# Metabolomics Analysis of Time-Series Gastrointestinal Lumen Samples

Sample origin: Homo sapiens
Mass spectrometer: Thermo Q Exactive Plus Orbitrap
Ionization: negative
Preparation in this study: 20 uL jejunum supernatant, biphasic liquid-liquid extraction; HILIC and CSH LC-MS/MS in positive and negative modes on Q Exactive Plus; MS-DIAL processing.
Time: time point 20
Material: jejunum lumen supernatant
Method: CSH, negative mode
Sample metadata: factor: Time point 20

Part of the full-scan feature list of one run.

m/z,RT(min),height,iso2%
212.0462,6.68,1.6e5,-
214.0648,6.68,1.5e5,-
218.9625,6.68,6.3e4,-
215.0808,6.69,7.1e4,-
310.9011,6.69,2.1e5,-
423.4197,6.69,1.4e5,-
394.2618,6.69,1.4e5,-
138.0181,6.69,1.0e5,-
297.1519,6.70,1.2e5,-
440.9968,6.70,1.0e5,-
478.9327,6.72,6.4e4,-
235.9723,6.73,1.3e5,-
196.0237,6.73,1.2e5,-
334.1057,6.73,9.9e4,-
611.5031,6.73,1.6e5,-
212.0514,6.74,2.1e5,-
382.9143,6.74,1.1e5,-
135.0343,6.75,2.1e5,-
336.9633,6.75,1.3e5,-
116.0238,6.75,6.5e4,-
212.9263,6.75,2.4e5,-
199.1693,6.77,1.2e5,-
264.0156,6.77,1.0e5,-
240.9445,6.77,1.1e5,-
220.0190,6.79,1.3e5,-
212.0518,6.79,2.6e5,-
214.0646,6.79,1.3e5,-
215.0809,6.79,9.2e4,-
139.0055,6.81,3.7e5,-
383.1737,6.81,1.1e5,-
393.2947,6.81,2.0e5,-
370.8673,6.81,1.3e5,-
213.1328,6.82,1.5e5,-
298.1292,6.83,2.3e5,-
325.1833,6.83,2.1e5,-
508.3477,6.83,1.7e5,-
529.2310,6.83,1.5e5,-
370.2430,6.83,1.4e5,-
141.0517,6.83,1.1e5,-
449.3112,6.83,2.9e5,-
393.2830,6.83,2.7e5,-
439.2821,6.83,2.1e5,-
482.3317,6.83,1.6e5,-
450.3133,6.83,1.5e5,-
201.0243,6.83,1.2e5,-
214.0649,6.84,1.7e5,-
284.2668,6.84,1.7e5,-
344.1345,6.84,1.4e5,-
116.0238,6.84,6.7e4,-
119.0235,6.84,6.7e4,-
212.0550,6.84,4.1e5,-
135.0344,6.84,2.2e5,-
507.5129,6.84,7.3e4,-
705.5519,6.84,7.0e4,-
126.0908,6.84,6.4e4,-
256.2353,6.85,2.3e5,-
507.3738,6.85,2.1e5,-
213.1355,6.85,1.7e5,-
213.0207,6.85,1.5e5,-
403.3054,6.85,6.6e4,-
132.3651,6.85,5.4e5,-
132.3683,6.85,2.4e5,-
311.1676,6.85,2.4e5,-
132.6160,6.85,2.2e5,-
529.2449,6.85,1.7e5,-
619.4599,6.85,1.7e5,-
366.9923,6.85,1.3e5,-
132.6190,6.85,8.7e4,-
491.3578,6.86,6.7e5,-
483.3265,6.86,2.0e5,-
135.0344,6.86,2.3e5,-
577.4127,6.86,2.1e5,-
214.0649,6.86,1.5e5,-
286.1108,6.86,7.8e4,-
445.3527,6.87,6.9e4,-
211.2259,6.88,2.4e5,-
316.1030,6.88,1.8e5,-
287.9934,6.88,1.3e5,-
256.0820,6.88,1.2e5,-
143.0698,6.88,7.2e4,-
627.5190,6.90,2.5e5,-
155.9455,6.90,1.5e5,-
465.3245,6.90,1.2e5,-
142.0395,6.90,6.5e4,-
140.9846,6.91,1.1e5,-
382.9143,6.91,1.2e5,-
628.5225,6.92,1.2e5,-
141.0469,6.92,6.4e4,-
242.9843,6.93,6.2e4,-
215.0806,6.93,7.8e4,-
403.3055,6.93,6.2e4,-
634.5216,6.96,4.0e5,34
486.8987,6.97,1.2e5,-
654.5387,6.97,1.1e5,-
214.0648,6.97,1.4e5,-
269.2480,6.97,1.3e5,-
292.9451,6.98,1.1e5,-
507.5134,6.98,1.1e5,-
116.0238,6.98,6.3e4,-
135.0344,6.99,2.1e5,-
155.9454,6.99,1.7e5,-
212.1059,6.99,8.9e4,-
445.2201,6.99,2.4e5,-
653.5351,6.99,2.4e5,-
176.9480,6.99,2.3e5,-
288.9078,6.99,1.7e5,-
716.5953,6.99,1.6e5,-
629.4907,6.99,1.5e5,-
242.9845,6.99,9.9e4,-
494.9193,6.99,9.1e4,-
212.9266,7.01,2.8e5,-
240.9445,7.01,1.0e5,-
527.4455,7.02,1.6e5,-
297.1521,7.02,9.3e4,-
234.9198,7.04,2.5e5,-
297.9967,7.05,1.3e5,-
500.9151,7.05,6.3e4,-
679.5503,7.05,1.7e5,-
394.2618,7.05,1.2e5,-
628.5425,7.06,1.9e5,-
256.0819,7.06,6.2e4,-
358.9451,7.07,1.5e5,-
115.9191,7.07,1.4e5,-
414.8859,7.07,1.1e5,-
292.9451,7.07,1.1e5,-
135.0343,7.08,2.3e5,-
211.2260,7.08,2.3e5,-
212.0516,7.08,2.2e5,-
212.0994,7.08,1.9e5,-
119.9454,7.08,6.2e4,-
215.0669,7.08,6.2e4,-
213.1331,7.09,1.7e5,-
276.9907,7.10,1.7e5,-
213.0219,7.11,1.5e5,-
227.2006,7.12,1.6e5,-
334.1057,7.12,1.1e5,-
215.0809,7.12,8.8e4,-
412.9168,7.13,6.3e4,-
529.4523,7.14,2.3e5,-
654.5584,7.16,1.2e5,-
359.1520,7.16,1.1e5,-
404.8960,7.17,1.5e5,-
286.9110,7.18,2.9e5,-
447.2168,7.18,1.3e5,-
334.1058,7.18,1.0e5,-
705.5514,7.19,1.3e5,-
434.3373,7.19,1.2e5,-
291.0429,7.19,1.1e5,-
137.0260,7.20,1.6e5,-
213.0194,7.20,1.4e5,-
282.2509,7.20,1.2e5,-
212.0481,7.21,1.7e5,-
212.1030,7.21,1.5e5,-
287.9935,7.21,1.1e5,-
508.9352,7.21,6.4e4,-
214.0647,7.23,1.4e5,-
300.9113,7.23,1.1e5,-
358.9449,7.24,1.5e5,-
492.3605,7.24,1.2e5,-
212.0926,7.25,4.4e5,-
215.0813,7.25,1.2e5,-
214.0648,7.25,1.4e5,-
370.8674,7.25,1.3e5,-
140.9852,7.26,1.3e5,-
176.9824,7.26,9.9e4,-
215.0670,7.27,6.4e4,-
135.0343,7.28,2.4e5,-
213.0223,7.28,1.4e5,-
447.2167,7.28,1.2e5,-
212.9265,7.29,2.7e5,-
334.1055,7.29,1.1e5,-
211.0660,7.29,8.8e4,-
651.6030,7.30,1.6e5,-
627.5589,7.30,2.1e5,-
344.9293,7.30,1.5e5,-
482.3321,7.30,1.0e5,-
414.8862,7.31,1.2e5,-
630.5590,7.32,1.1e5,-
215.0808,7.33,9.0e4,-
226.0898,7.33,1.4e5,-
154.9947,7.33,6.2e4,-
700.6010,7.34,1.4e5,-
148.1116,7.35,1.5e5,-
269.0876,7.35,6.3e4,-
282.2510,7.36,1.4e5,-
619.4600,7.36,1.9e5,-
118.9679,7.36,9.5e4,-
215.0809,7.37,8.7e4,-
310.9012,7.38,1.8e5,-
298.1290,7.39,1.9e5,-
404.9504,7.39,9.8e4,-
141.0226,7.39,6.5e4,-
311.1677,7.40,2.3e5,-
213.0146,7.40,7.5e4,-
396.9293,7.40,1.8e5,-
286.1105,7.40,9.5e4,-
256.0819,7.42,1.2e5,-
409.2435,7.42,1.1e5,-
269.0876,7.42,1.0e5,-
213.0223,7.42,1.5e5,-
642.5576,7.42,1.5e5,-
121.0279,7.43,1.3e5,-
220.9948,7.44,1.1e5,-
128.0031,7.45,1.1e5,-
135.0342,7.46,2.2e5,-
129.0905,7.46,1.1e5,-
507.3741,7.46,1.7e5,-
215.0811,7.46,1.4e5,-
451.4504,7.46,1.1e5,-
220.0190,7.47,1.6e5,-
483.3262,7.47,1.4e5,-
199.1691,7.48,1.3e5,-
143.0196,7.49,1.8e5,-
137.0260,7.49,1.6e5,-
146.9643,7.49,1.4e5,-
292.9451,7.49,9.7e4,-
140.9841,7.50,1.5e5,-
500.9145,7.50,1.0e5,-
146.0232,7.50,1.0e5,-
212.0960,7.52,2.9e5,-
330.9991,7.52,1.4e5,-
156.9795,7.52,1.1e5,-
212.0517,7.54,2.6e5,-
214.0646,7.54,1.2e5,-
142.0395,7.54,1.1e5,-
469.0278,7.54,6.3e4,-
217.0380,7.54,1.1e5,-
298.1291,7.56,2.2e5,-
557.4925,7.56,1.5e5,-
135.0344,7.57,2.3e5,-
156.9420,7.57,1.6e5,-
141.0454,7.57,1.4e5,-
218.9625,7.57,6.3e4,-
116.9270,7.58,1.4e5,-
138.0181,7.58,1.0e5,-
445.3525,7.58,9.8e4,-
292.8906,7.58,2.1e5,-
269.2479,7.58,1.0e5,-
143.1062,7.59,3.2e5,-
655.5498,7.59,2.7e5,-
439.2822,7.59,1.4e5,-
409.2435,7.59,1.3e5,-
508.3476,7.59,1.3e5,-
486.8994,7.59,1.2e5,-
482.3320,7.59,1.2e5,-
404.9503,7.59,6.3e4,-
213.1358,7.60,1.4e5,-
631.5060,7.61,1.5e5,-
418.9115,7.61,1.2e5,-
705.5511,7.61,1.2e5,-
465.3239,7.61,6.8e4,-
212.9265,7.61,2.7e5,-
211.2259,7.61,2.4e5,-
300.9112,7.61,1.2e5,-
215.0806,7.61,6.5e4,-
262.0201,7.62,2.1e5,-
316.1032,7.62,1.7e5,-
344.9783,7.63,1.1e5,-
156.9419,7.64,1.4e5,-
212.0995,7.64,1.9e5,-
214.0648,7.64,1.5e5,-
744.6275,7.66,1.3e5,-
215.0806,7.66,7.4e4,-
212.0518,7.69,2.0e5,-
492.3609,7.70,1.9e5,-
137.0260,7.70,1.7e5,-
394.2620,7.70,1.5e5,-
684.5885,7.70,1.2e5,-
445.3527,7.70,1.1e5,-
213.1329,7.70,1.6e5,-
135.0344,7.71,2.4e5,-
232.9782,7.71,1.5e5,-
682.5901,7.71,2.1e5,-
657.5781,7.71,1.8e5,-
276.9421,7.71,1.7e5,-
507.3720,7.71,1.3e5,-
282.2510,7.71,1.2e5,-
656.5741,7.73,3.9e5,-
143.0234,7.73,6.4e4,-
404.8963,7.74,1.4e5,-
213.1365,7.74,1.0e5,-
334.1057,7.74,6.7e4,-
140.9842,7.75,1.7e5,-
155.9455,7.75,1.5e5,-
578.4152,7.75,1.1e5,-
680.6189,7.75,1.6e5,-
718.6119,7.75,1.3e5,-
658.5723,7.75,1.3e5,-
549.5600,7.75,1.1e5,-
212.9268,7.76,2.7e5,-
211.2261,7.76,2.6e5,-
322.9475,7.76,1.2e5,-
508.3491,7.77,9.6e4,-
215.0670,7.77,6.6e4,-
447.2170,7.77,1.2e5,-
226.0537,7.78,6.7e4,-
129.0906,7.78,6.6e4,-
262.9754,7.78,6.2e4,-
139.0055,7.79,4.3e5,-
135.0343,7.79,2.1e5,-
705.5514,7.79,1.3e5,-
434.9800,7.79,6.7e4,-
577.4131,7.81,2.2e5,-
213.0219,7.81,1.6e5,-
128.0031,7.81,6.3e4,-
114.9347,7.82,1.1e5,-
186.1125,7.82,6.8e4,-
212.0483,7.83,1.6e5,-
412.9166,7.83,1.1e5,-
439.2827,7.83,1.3e5,-
220.9948,7.83,1.3e5,-
262.9263,7.83,1.1e5,-
500.9144,7.83,1.1e5,-
336.9632,7.84,1.6e5,-
418.9118,7.84,1.4e5,-
214.0649,7.84,1.4e5,-
135.0343,7.85,2.4e5,-
398.9859,7.85,6.3e4,-
212.1028,7.86,1.4e5,-
146.9644,7.87,1.3e5,-
256.0818,7.87,1.1e5,-
118.0282,7.88,2.0e5,-
288.0299,7.88,6.5e4,-
508.9351,7.88,1.2e5,-
282.2509,7.88,1.0e5,-
300.9113,7.88,6.9e4,-
383.1737,7.90,6.6e4,-
215.0810,7.91,1.2e5,-
212.1027,7.91,1.0e5,-
322.9475,7.92,9.3e4,-
420.3213,7.92,6.6e4,-
212.0484,7.93,1.5e5,-
463.0113,7.94,1.1e5,-
213.0221,7.95,1.3e5,-
248.9962,7.95,6.2e4,-
135.0343,7.96,2.3e5,-
212.0517,7.96,2.3e5,-
199.1693,7.96,1.4e5,-
214.0648,7.96,1.4e5,-
242.9845,7.96,6.4e4,-
215.0806,7.97,6.7e4,-
218.9624,7.98,6.4e4,-
212.9263,7.98,3.4e5,-
211.2260,7.98,3.2e5,-
196.0238,7.98,1.4e5,-
702.6152,7.99,6.9e4,-
159.9775,8.00,6.8e4,-
135.0343,8.01,2.5e5,-
463.0110,8.01,1.1e5,-
194.9874,8.01,1.1e5,-
239.0949,8.01,6.6e4,-
262.9263,8.02,6.5e4,-
171.1376,8.03,1.9e5,-
141.0219,8.03,1.3e5,-
334.1057,8.03,9.0e4,-
212.0478,8.03,2.3e5,-
483.3267,8.05,1.7e5,-
213.1329,8.06,1.6e5,-
694.6344,8.06,1.5e5,-
670.5897,8.06,2.6e5,49
330.9989,8.06,1.8e5,-
819.6383,8.06,1.7e5,-
700.6010,8.06,7.3e4,-
383.1738,8.06,7.1e4,-
213.0223,8.07,1.4e5,-
297.9966,8.07,1.0e5,-
508.3479,8.07,6.3e4,-
186.1124,8.08,6.3e4,-
226.0898,8.08,1.3e5,-
212.0994,8.08,1.3e5,-
447.2173,8.08,1.2e5,-
212.0550,8.09,4.1e5,-
412.9168,8.09,1.2e5,-
278.9380,8.09,6.7e4,-
263.0119,8.10,6.9e4,-
383.1742,8.10,1.2e5,-
450.3146,8.10,1.1e5,-
306.0259,8.10,6.4e4,-
274.9709,8.10,6.2e4,-
126.0908,8.11,1.4e5,-
215.0809,8.11,1.1e5,-
143.0235,8.12,1.0e5,-
256.0819,8.15,1.1e5,-
413.0017,8.15,1.1e5,-
140.9843,8.16,1.9e5,-
316.1032,8.16,1.6e5,-
409.2435,8.16,1.3e5,-
213.0195,8.17,1.6e5,-
447.2166,8.17,1.3e5,-
269.2479,8.17,1.2e5,-
500.9147,8.17,6.6e4,-
119.9454,8.17,6.2e4,-
212.0959,8.18,2.0e5,-
450.3140,8.18,6.4e4,-
215.0804,8.18,6.4e4,-
508.9349,8.18,1.4e5,-
426.9809,8.18,1.2e5,-
119.0235,8.18,6.3e4,-
211.2265,8.19,2.5e5,-
115.9191,8.19,1.6e5,-
